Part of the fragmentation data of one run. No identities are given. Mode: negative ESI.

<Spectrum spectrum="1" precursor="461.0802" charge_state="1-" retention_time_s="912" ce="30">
<mz>425.1072 381.1102 426.1072 400.9868 440.9855 380.9766 420.9895 382.1218 116.9658</mz>
<I>999 686 175 162 108 107 79 73 40</I>
</Spectrum>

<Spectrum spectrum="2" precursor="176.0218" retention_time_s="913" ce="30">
<mz>146.9593 113.0010 92.9946 131.0130 130.0165 176.0207 118.9648 160.9758 147.9630 154.9933 144.0314 115.0202 159.1854 77.0810</mz>
<I>999 265 200 189 175 135 104 72 69 45 44 43 43 34</I>
</Spectrum>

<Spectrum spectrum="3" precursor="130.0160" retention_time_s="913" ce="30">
<mz>74.2516 65.1855 68.2326 69.6181</mz>
<I>999 963 931 924</I>
</Spectrum>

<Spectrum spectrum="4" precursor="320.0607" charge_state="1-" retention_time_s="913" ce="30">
<mz>302.0496 174.0223 175.0196 188.0395 189.0367 288.0332 131.0123 301.0571 130.0153 276.0550 254.9865 187.0431 258.0454 303.0488 173.0270 182.9856 280.9838 236.9969 287.0396 289.0334 278.9842 145.0268 69.0579 244.9830</mz>
<I>999 980 911 705 675 667 429 367 355 310 194 182 179 179 160 147 146 143 130 129 128 119 118 116</I>
</Spectrum>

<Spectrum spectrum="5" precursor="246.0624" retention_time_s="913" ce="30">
<mz>246.0630 201.0216 173.0270 218.0305 217.0336 204.9881 180.9876 219.0269 115.0190 226.9918 101.0209 176.9971 224.9972 102.0036 200.0248 172.0296 87.0052 130.9910 216.0386 206.9875 86.0721 97.0644</mz>
<I>999 345 310 258 227 182 153 150 115 104 100 100 93 72 71 57 57 53 46 45 36 34</I>
</Spectrum>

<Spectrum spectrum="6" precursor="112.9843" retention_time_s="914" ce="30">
<mz>68.9943 112.9848 72.3185 94.7633 70.3489</mz>
<I>999 66 37 30 27</I>
</Spectrum>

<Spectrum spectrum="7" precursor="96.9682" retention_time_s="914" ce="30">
<mz>78.9574 79.9557</mz>
<I>999 66</I>
</Spectrum>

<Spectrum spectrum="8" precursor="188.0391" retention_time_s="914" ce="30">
<mz>100.9526 125.0959 147.0049 58.9931 169.0075 57.9968 144.9407 99.9243 166.9917 141.8673 115.9194 116.9274</mz>
<I>999 659 590 575 546 519 463 462 420 400 364 294</I>
</Spectrum>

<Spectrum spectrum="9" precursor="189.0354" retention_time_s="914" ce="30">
<mz>58.9931 100.9519 57.9968 101.9509 104.0196 144.9424 87.0067 145.9406 131.0123 72.9485 128.9962</mz>
<I>999 511 452 371 290 221 143 135 134 108 105</I>
</Spectrum>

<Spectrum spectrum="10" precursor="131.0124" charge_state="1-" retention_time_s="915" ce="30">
<mz>131.0123 105.1436 59.9550 123.9466</mz>
<I>999 703 675 665</I>
</Spectrum>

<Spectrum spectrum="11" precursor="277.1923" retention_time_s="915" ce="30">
<mz>234.1878 131.0123 145.0284 235.1904 233.0427 192.9898</mz>
<I>999 280 119 94 76 28</I>
</Spectrum>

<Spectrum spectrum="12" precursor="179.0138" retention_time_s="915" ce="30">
<mz>133.0075 132.0120 179.0132 102.9998 150.9524 92.9947 130.9952 166.1415 117.1496 111.9587 159.0046 135.0236 74.8967</mz>
<I>999 445 183 160 115 106 63 62 56 54 54 51 47</I>
</Spectrum>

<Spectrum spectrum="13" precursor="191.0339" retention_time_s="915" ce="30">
<mz>102.9472 146.9372 58.9932 130.0168 170.9857 87.9238 103.9190 111.0075 105.0158 142.9910 129.0199 131.0123</mz>
<I>999 362 205 119 73 49 46 45 44 43 42 21</I>
</Spectrum>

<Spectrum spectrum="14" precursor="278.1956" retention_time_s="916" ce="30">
<mz>234.1877 235.1904</mz>
<I>999 297</I>
</Spectrum>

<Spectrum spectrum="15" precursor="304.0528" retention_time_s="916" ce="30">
<mz>174.0245 173.0272 287.0401 286.0411 261.0434 130.0154 175.0193 144.0314 131.0123 172.0296 145.0285 244.9830 216.9905 243.0308 260.0464 129.0199 242.0349 198.9984 159.0445 258.0454 264.9883 262.0386 257.0457 283.9875 284.9979 262.9908 177.0954 244.0257 137.1740 224.0367</mz>
<I>999 942 748 503 267 248 223 152 147 142 129 119 96 94 93 81 78 76 75 74 71 68 59 58 53 48 48 47 47 46</I>
</Spectrum>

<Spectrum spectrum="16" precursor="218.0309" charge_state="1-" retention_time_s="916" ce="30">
<mz>218.0311 173.0224 172.0275 87.0051 86.0084 200.0197 144.0313 145.0281 201.0159 171.0303 131.0123</mz>
<I>999 85 79 66 31 30 27 23 16 11 5</I>
</Spectrum>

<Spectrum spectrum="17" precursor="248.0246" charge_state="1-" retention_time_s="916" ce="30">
<mz>202.0197 174.0244 203.0147 175.0192 218.0309 219.0263 102.9996 220.0295 217.0330 173.0268 201.0225 131.0125 228.9901 130.0167 221.0267 231.0516 102.0036 226.9951 176.9971 156.0123 87.0052 183.9993 117.0162 206.9875 155.0153 230.0555 112.9848 116.0556 178.9927 198.9984 115.0190 159.1188 101.0209 96.9122 154.1476 110.1077</mz>
<I>999 824 699 595 579 346 208 197 175 171 168 148 117 107 95 92 70 67 65 59 56 52 42 41 41 39 37 33 33 32 31 31 31 31 31 29</I>
</Spectrum>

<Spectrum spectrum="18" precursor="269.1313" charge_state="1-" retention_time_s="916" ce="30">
<mz>269.1318 62.9628 228.9897 248.9960 209.0047 70.9533 164.9957 205.0076 182.9879 167.9558 240.9882 220.9830 161.9664 88.9134</mz>
<I>999 966 130 80 50 48 38 36 33 26 25 25 24 19</I>
</Spectrum>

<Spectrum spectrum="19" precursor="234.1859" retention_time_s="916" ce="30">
<mz>234.1878 102.9998 102.0037 188.0389 217.0338 189.0359 214.9945 89.0034</mz>
<I>999 41 16 16 13 13 6 6</I>
</Spectrum>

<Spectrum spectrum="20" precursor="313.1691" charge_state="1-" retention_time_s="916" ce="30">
<mz>234.1846 277.1940 91.0210 235.1897 272.9964 244.9830 268.2379 75.0068 252.9900 294.2147 238.1465 275.7464</mz>
<I>999 233 185 112 46 40 36 29 26 25 22 21</I>
</Spectrum>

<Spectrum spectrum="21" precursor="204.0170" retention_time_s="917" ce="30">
<mz>158.0108 159.0083 130.0166 131.0123 157.0152 129.0197 160.0272</mz>
<I>999 910 239 200 116 41 22</I>
</Spectrum>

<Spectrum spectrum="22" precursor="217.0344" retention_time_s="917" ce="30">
<mz>217.0329 172.0275 86.0085 87.0050 171.0303 144.0315 200.0196 199.0223 143.0348 130.0153 85.0125 188.0394 131.0123</mz>
<I>999 118 61 57 44 40 33 20 17 9 8 6 6</I>
</Spectrum>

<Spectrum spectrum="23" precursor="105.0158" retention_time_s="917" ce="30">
<mz>70.4357 58.6342 55.2867 83.8921 69.1369</mz>
<I>999 244 218 209 196</I>
</Spectrum>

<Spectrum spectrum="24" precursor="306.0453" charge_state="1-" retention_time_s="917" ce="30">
<mz>175.0193 174.0243 288.0333 287.0391 262.0385 289.0324 131.0123 130.0166 244.0256 173.0271 266.9861 263.0352 245.0231 218.0311 243.0308 261.0437 217.0359 145.0285 264.9924 129.0185 219.0269 220.9830 181.0084</mz>
<I>999 964 693 257 231 230 202 179 144 112 87 80 68 57 52 48 42 38 33 31 29 24 23</I>
</Spectrum>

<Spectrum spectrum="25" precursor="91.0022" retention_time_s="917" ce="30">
<mz>70.6284 89.0034 84.3297 50.6965</mz>
<I>999 258 257 245</I>
</Spectrum>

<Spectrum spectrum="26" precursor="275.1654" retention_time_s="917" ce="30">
<mz>275.1653 130.0153 131.0123 144.0314 231.1747 145.0285 232.0473 129.0199 231.0518 143.0349 257.0451 258.0415 254.9856 243.0308 232.1783 233.0431 244.0293</mz>
<I>999 527 355 271 253 157 156 127 82 59 36 33 27 19 18 17 14</I>
</Spectrum>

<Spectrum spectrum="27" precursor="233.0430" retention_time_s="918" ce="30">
<mz>233.0428 102.0036 102.9999 87.0051 188.0393 101.0210 187.0424 86.0085 70.9828 216.0386 215.0331 144.0314 158.0108 130.0167 204.9881 214.0347 192.9924 189.0191 115.9193 145.0285 89.0034 200.0221 131.0123 201.0159 100.0248 58.0505 121.9668 131.8584</mz>
<I>999 95 84 70 47 37 30 19 14 13 13 13 11 11 10 9 9 9 8 8 8 7 7 7 6 5 5 5</I>
</Spectrum>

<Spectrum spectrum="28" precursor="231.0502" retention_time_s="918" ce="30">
<mz>231.0515 86.0083 87.0050 99.9243 101.0209 190.9915 210.9993 100.0248 115.9194 214.0347 71.9657 200.0194 130.9910 215.9934 143.8856 130.0153</mz>
<I>999 56 50 42 39 32 32 31 20 19 18 15 13 11 10 10</I>
</Spectrum>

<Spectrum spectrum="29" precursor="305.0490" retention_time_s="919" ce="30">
<mz>174.0242 287.0395 175.0193 288.0335 173.0269 130.0167 262.0385 131.0120 286.0409 261.0434 244.0299 243.0314 244.9830 264.9924 145.0285 129.0199 220.9830 216.9874 218.0311 284.9979 260.0464 259.0430 201.0132 181.0084</mz>
<I>999 451 422 396 364 175 151 139 102 100 98 93 80 70 59 49 36 35 34 34 30 28 26 25</I>
</Spectrum>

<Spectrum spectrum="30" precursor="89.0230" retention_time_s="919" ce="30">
<mz>89.0232 51.0604 60.9915</mz>
<I>999 70 67</I>
</Spectrum>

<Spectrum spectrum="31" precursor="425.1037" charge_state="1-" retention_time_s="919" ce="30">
<mz>381.1105 425.1075 382.1143</mz>
<I>999 404 131</I>
</Spectrum>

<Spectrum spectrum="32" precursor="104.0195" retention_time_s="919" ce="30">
<mz>70.7384 83.4060 99.1707 71.5144 75.1296 94.8473</mz>
<I>999 375 344 304 283 280</I>
</Spectrum>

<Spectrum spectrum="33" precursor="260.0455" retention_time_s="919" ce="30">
<mz>130.0167 129.0198 131.0123 217.0358 243.0307 216.0385 218.0308 260.0458 242.0349 128.0235</mz>
<I>999 604 294 272 138 107 101 81 70 51</I>
</Spectrum>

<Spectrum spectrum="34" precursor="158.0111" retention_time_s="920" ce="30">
<mz>131.0124 130.0154 158.0109 129.0198 114.9876 102.9879 148.0262 92.9947 87.0052 149.0220</mz>
<I>999 930 202 93 84 59 37 36 31 25</I>
</Spectrum>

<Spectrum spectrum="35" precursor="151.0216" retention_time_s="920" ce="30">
<mz>105.0158 131.0121 104.0196 130.0167 124.0619 140.1646 134.1557 143.9183 51.9306</mz>
<I>999 576 158 142 50 48 47 47 47</I>
</Spectrum>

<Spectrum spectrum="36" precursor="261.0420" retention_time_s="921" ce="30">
<mz>130.0166 131.0123 218.0308 129.0198 217.0358 243.0306 261.0433 244.0289 219.0263 216.0387</mz>
<I>999 598 255 247 149 93 86 85 34 21</I>
</Spectrum>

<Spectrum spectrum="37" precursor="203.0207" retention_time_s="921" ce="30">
<mz>158.0108 157.0152 130.0167 129.0198</mz>
<I>999 359 200 85</I>
</Spectrum>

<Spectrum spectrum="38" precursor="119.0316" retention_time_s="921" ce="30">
<mz>117.2651 65.4413 72.9390 96.3787 97.1425 64.7801</mz>
<I>999 872 850 845 827 819</I>
</Spectrum>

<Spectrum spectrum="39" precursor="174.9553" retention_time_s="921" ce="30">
<mz>146.9594 174.9556 118.9648 160.9756 154.9915 130.0167</mz>
<I>999 126 106 94 61 22</I>
</Spectrum>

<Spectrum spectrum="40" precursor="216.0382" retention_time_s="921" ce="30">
<mz>216.0385 171.0304 86.0084 199.0221 87.0050 143.0348 85.0125 59.0125 198.0274 197.0032 113.0031 153.0157 142.1064 162.1132 119.1459</mz>
<I>999 132 112 68 58 39 36 35 23 22 19 11 10 10 10</I>
</Spectrum>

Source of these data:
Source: Homo sapiens
Mass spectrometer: Agilent 6545 QTOF
Preparation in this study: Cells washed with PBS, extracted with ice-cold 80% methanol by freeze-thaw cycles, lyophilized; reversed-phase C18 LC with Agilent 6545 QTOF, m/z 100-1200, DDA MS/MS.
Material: breast cancer cells
Genotype: control (empty vector)
Extract: 80% methanol
Strain: MDA-MB-231
This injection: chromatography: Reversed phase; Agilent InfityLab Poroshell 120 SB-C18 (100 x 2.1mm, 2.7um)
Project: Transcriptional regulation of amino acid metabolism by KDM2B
